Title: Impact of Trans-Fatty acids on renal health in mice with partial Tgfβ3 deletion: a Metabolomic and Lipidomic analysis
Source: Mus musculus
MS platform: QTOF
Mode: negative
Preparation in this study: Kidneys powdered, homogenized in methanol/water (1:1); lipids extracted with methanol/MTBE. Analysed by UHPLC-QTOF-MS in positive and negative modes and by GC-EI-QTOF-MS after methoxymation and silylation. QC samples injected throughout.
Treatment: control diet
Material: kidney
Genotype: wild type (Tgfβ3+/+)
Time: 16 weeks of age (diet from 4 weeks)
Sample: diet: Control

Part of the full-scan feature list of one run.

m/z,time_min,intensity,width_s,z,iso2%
384.862,24.15,1.2e3,300,-,-
776.959,24.20,1.3e3,293,-,-
530.866,24.20,1.3e3,313,-,-
260.916,24.21,1.5e3,647,-,-
418.847,24.23,1.4e3,88,-,-
365.890,24.26,1.0e3,13,-,-
162.933,24.31,1.3e3,75,-,-
688.762,24.31,9.9e2,31,-,-
181.992,24.31,9.8e2,14,-,-
166.866,24.33,1.2e3,83,-,-
355.029,24.33,1.0e3,12,-,-
166.923,24.35,1.3e3,203,-,-
151.894,24.35,1.1e3,48,-,-
84.939,24.35,1.1e3,13,-,-
236.947,24.36,1.1e3,29,-,-
221.025,24.38,1.0e3,22,-,-
276.895,24.38,1.0e3,6,-,-
219.951,24.40,1.4e3,19,-,-
148.948,24.40,1.1e3,45,-,-
374.955,24.40,1.1e3,13,-,-
439.888,24.41,1.1e3,80,-,-
257.920,24.41,1.0e3,22,-,-
250.982,24.43,1.2e3,99,-,-
344.862,24.43,1.1e3,93,-,-
204.891,24.43,1.1e3,33,-,-
233.945,24.45,1.1e3,8,-,-
152.900,24.46,1.4e3,99,-,-
462.878,24.48,1.7e3,352,-,-
178.977,24.50,1.2e3,52,-,-
184.921,24.50,1.1e3,81,-,-
188.933,24.53,2.2e3,17,-,-
124.931,24.53,1.0e3,11,-,-
626.968,24.53,1.0e3,10,-,-
188.947,24.55,2.0e3,18,-,-
110.979,24.56,2.0e3,33,-,-
874.942,24.58,1.0e3,65,-,-
236.928,24.58,1.0e3,9,-,-
390.871,24.60,1.0e3,7,-,-
731.957,24.61,1.8e3,412,-,-
774.948,24.61,1.3e3,296,-,-
276.898,24.61,1.2e3,21,-,-
57.962,24.63,1.4e3,61,-,-
174.997,24.63,1.0e3,21,-,-
750.959,24.65,1.8e3,298,-,-
297.827,24.65,1.0e3,96,-,-
339.988,24.66,1.2e3,16,-,-
256.933,24.66,1.1e3,16,-,-
225.915,24.66,1.0e3,11,-,-
618.780,24.68,1.2e3,61,-,-
229.917,24.68,1.2e3,79,-,-
539.897,24.68,1.0e3,48,-,-
480.880,24.71,1.0e3,22,-,-
688.762,24.71,9.9e2,60,-,-
143.938,24.73,2.0e3,48,-,-
295.989,24.73,1.3e3,60,-,-
376.927,24.73,1.1e3,23,-,-
459.002,24.73,1.1e3,12,-,-
355.029,24.73,1.0e3,8,-,-
56.944,24.75,1.0e3,31,-,-
326.877,24.80,9.9e2,7,-,-
170.911,24.83,1.2e3,286,-,-
466.828,24.83,1.1e3,95,-,-
327.185,24.83,1.1e3,4,-,-
137.873,24.83,1.0e3,93,-,-
144.870,24.83,9.8e2,59,-,-
378.918,24.85,2.4e3,624,-,-
116.986,24.85,1.5e3,99,-,-
143.939,24.85,1.4e3,8,-,-
233.940,24.85,1.3e3,24,-,-
800.955,24.86,1.5e3,504,-,-
128.932,24.88,1.4e3,291,-,-
404.864,24.88,1.1e3,7,-,-
84.939,24.90,1.1e3,11,-,-
118.898,24.90,1.1e3,7,-,-
144.923,24.90,1.0e3,11,-,-
294.884,24.90,1.0e3,11,-,-
250.941,24.90,9.8e2,14,-,-
188.947,24.91,2.4e3,14,-,-
398.883,24.91,1.2e3,108,-,-
270.977,24.91,1.1e3,15,-,-
96.939,24.93,1.3e3,96,-,-
225.897,24.93,1.3e3,93,-,-
269.131,24.95,1.3e3,164,-,-
147.893,24.95,1.2e3,77,-,-
404.845,24.95,1.1e3,11,-,-
221.025,24.95,1.1e3,17,-,-
290.933,24.95,1.1e3,84,-,-
352.925,24.96,9.9e2,7,-,-
151.893,24.96,9.8e2,16,-,-
267.934,24.98,1.3e3,97,-,-
250.145,24.98,9.9e2,22,-,-
110.983,25.00,1.8e3,7,-,-
61.989,25.00,1.2e3,73,-,-
397.226,25.00,1.2e3,12,-,-
148.950,25.00,1.1e3,9,-,-
256.934,25.01,1.2e3,11,-,-
87.925,25.01,9.9e2,19,-,-
219.951,25.03,1.8e3,24,-,-
178.977,25.03,1.2e3,23,-,-
459.001,25.05,1.4e3,15,-,-
533.021,25.05,9.8e2,9,-,-
328.955,25.06,1.4e3,10,-,-
754.074,25.06,1.2e3,18,-,-
181.926,25.06,1.0e3,15,-,-
728.807,25.06,1.0e3,74,-,-
188.940,25.08,2.1e3,9,-,-
375.951,25.08,1.3e3,14,-,-
339.987,25.08,1.1e3,12,-,-
191.931,25.10,2.3e3,365,-,-
478.824,25.10,1.0e3,150,-,-
173.909,25.11,1.3e3,267,-,-
276.895,25.11,1.2e3,9,-,-
205.985,25.11,1.0e3,29,-,-
178.911,25.15,9.8e2,78,-,-
340.204,25.16,1.0e3,147,-,-
236.929,25.18,1.3e3,8,-,-
598.850,25.18,1.3e3,327,-,-
950.945,25.18,1.2e3,254,-,-
524.976,25.18,9.8e2,12,-,-
96.939,25.20,1.5e3,223,-,-
304.983,25.21,1.2e3,137,-,-
56.944,25.21,1.1e3,48,-,-
61.989,25.21,1.1e3,42,-,-
426.969,25.23,2.0e3,343,-,-
512.973,25.25,1.2e3,97,-,-
162.933,25.25,1.2e3,80,-,-
595.966,25.26,1.4e3,280,-,-
710.967,25.26,1.0e3,6,-,-
336.863,25.28,3.6e3,209,-,-
404.850,25.28,1.4e3,13,-,-
392.884,25.30,1.1e3,43,-,-
90.905,25.33,3.7e3,657,-,-
626.969,25.33,1.1e3,62,-,-
148.951,25.33,1.1e3,12,-,-
144.869,25.33,1.1e3,8,-,-
243.890,25.33,1.0e3,45,-,-
306.861,25.35,1.1e3,96,-,-
196.920,25.35,1.1e3,24,-,-
147.893,25.35,1.1e3,64,-,-
233.946,25.36,1.3e3,50,-,-
606.038,25.40,1.4e3,16,-,-
123.878,25.41,1.8e3,436,-,-
339.987,25.41,1.2e3,18,-,-
459.001,25.41,1.1e3,12,-,-
97.946,25.41,1.1e3,32,-,-
480.880,25.41,1.0e3,38,-,-
254.935,25.43,1.6e3,14,-,-
367.902,25.43,1.1e3,13,-,-
404.857,25.43,1.1e3,9,-,-
375.951,25.45,1.2e3,9,-,-
328.956,25.45,1.2e3,12,-,-
754.076,25.45,1.1e3,16,1,-
814.096,25.45,1.0e3,16,-,-
373.954,25.46,2.4e3,13,-,-
342.849,25.46,1.3e3,23,-,-
174.908,25.48,1.6e3,515,-,-
257.919,25.48,1.1e3,44,-,-
178.951,25.50,1.5e3,143,-,-
57.961,25.50,1.3e3,41,-,-
248.937,25.50,1.1e3,116,-,-
267.934,25.50,1.0e3,61,-,-
226.966,25.51,2.7e3,719,-,-
339.876,25.51,1.3e3,24,-,-
393.172,25.51,1.2e3,375,-,-
178.911,25.51,1.0e3,20,-,-
562.969,25.53,1.3e3,183,-,-
154.991,25.53,1.3e3,106,-,-
542.823,25.53,1.2e3,335,-,-
974.933,25.53,1.1e3,239,-,-
548.800,25.53,9.8e2,28,-,-
250.145,25.55,1.2e3,19,-,-
174.997,25.55,1.0e3,32,-,-
692.957,25.56,1.7e3,313,-,-
393.894,25.56,1.1e3,38,-,-
325.904,25.56,1.1e3,180,-,-
676.966,25.56,1.1e3,164,-,-
172.909,25.56,1.0e3,24,-,-
845.949,25.58,2.4e3,521,-,-
294.953,25.58,1.6e3,677,-,-
165.041,25.58,1.1e3,15,-,-
842.948,25.58,1.1e3,72,-,-
742.954,25.61,1.3e3,332,-,-
924.937,25.61,1.2e3,167,-,-
466.825,25.61,1.2e3,59,-,-
874.941,25.61,1.1e3,152,-,-
254.986,25.63,1.4e3,187,-,-
216.871,25.63,1.1e3,38,-,-
318.890,25.65,1.1e3,20,-,-
229.917,25.65,1.0e3,47,-,-
579.807,25.68,9.8e2,49,-,-
838.942,25.70,1.1e3,429,-,-
164.837,25.71,1.3e3,59,-,-
181.926,25.71,1.0e3,22,-,-
604.799,25.71,1.0e3,106,-,-
458.862,25.73,1.3e3,84,-,-
276.897,25.73,1.3e3,5,-,-
246.936,25.73,1.0e3,29,-,-
680.057,25.75,1.4e3,40,-,-
134.988,25.76,1.5e3,429,-,-
342.851,25.76,1.4e3,111,-,-
